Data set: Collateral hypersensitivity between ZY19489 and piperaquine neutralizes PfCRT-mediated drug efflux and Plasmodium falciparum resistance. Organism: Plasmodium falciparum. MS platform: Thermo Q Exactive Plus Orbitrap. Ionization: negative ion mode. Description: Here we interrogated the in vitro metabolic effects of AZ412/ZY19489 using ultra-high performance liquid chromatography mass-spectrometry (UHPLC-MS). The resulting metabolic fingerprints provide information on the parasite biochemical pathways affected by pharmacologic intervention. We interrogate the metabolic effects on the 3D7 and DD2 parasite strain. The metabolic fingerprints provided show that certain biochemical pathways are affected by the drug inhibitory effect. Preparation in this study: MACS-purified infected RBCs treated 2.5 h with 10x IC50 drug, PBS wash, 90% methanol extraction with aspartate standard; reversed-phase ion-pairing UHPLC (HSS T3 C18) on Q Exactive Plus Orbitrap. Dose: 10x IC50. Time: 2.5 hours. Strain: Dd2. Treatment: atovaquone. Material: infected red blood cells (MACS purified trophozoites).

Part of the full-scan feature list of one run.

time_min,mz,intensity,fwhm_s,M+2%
15.57,503.960,2.0e5,6,-
15.58,657.942,1.7e5,7,5
15.59,465.983,6.3e5,6,2
15.59,481.085,1.8e5,8,-
15.59,359.125,1.4e5,5,-
15.59,360.130,7.3e4,8,-
15.60,579.028,2.8e5,5,5
15.61,333.112,5.3e5,9,32
15.61,457.245,1.2e5,8,-
15.61,495.081,9.6e4,10,-
15.61,455.229,7.9e4,10,-
15.61,443.229,7.7e4,8,-
15.62,603.262,1.6e5,7,8
15.62,323.131,1.6e5,8,-
15.62,463.188,1.1e5,10,-
15.62,385.187,7.9e4,9,-
15.62,439.159,7.6e4,8,-
15.64,627.123,4.6e5,6,4
15.65,297.126,6.9e4,8,-
15.66,300.218,1.1e5,8,-
15.68,543.966,1.9e5,5,-
15.68,697.948,9.3e4,7,-
15.69,303.193,2.8e5,11,-
15.71,286.166,2.5e5,14,-
15.72,388.945,1.4e5,6,-
15.73,787.944,1.8e5,5,-
15.73,534.197,9.7e4,6,-
15.74,552.893,4.6e5,5,5
15.74,290.949,8.9e4,7,-
15.75,706.876,1.3e5,5,-
15.75,796.872,1.2e5,5,-
15.75,402.995,1.2e5,7,-
15.75,770.904,9.9e4,5,-
15.76,362.920,2.5e5,6,-
15.76,658.926,2.0e5,7,-
15.77,282.148,3.7e5,11,31
15.77,504.944,2.4e5,8,-
15.77,508.977,8.2e4,7,-
15.77,523.169,7.0e4,6,-
15.79,462.899,1.4e5,9,-
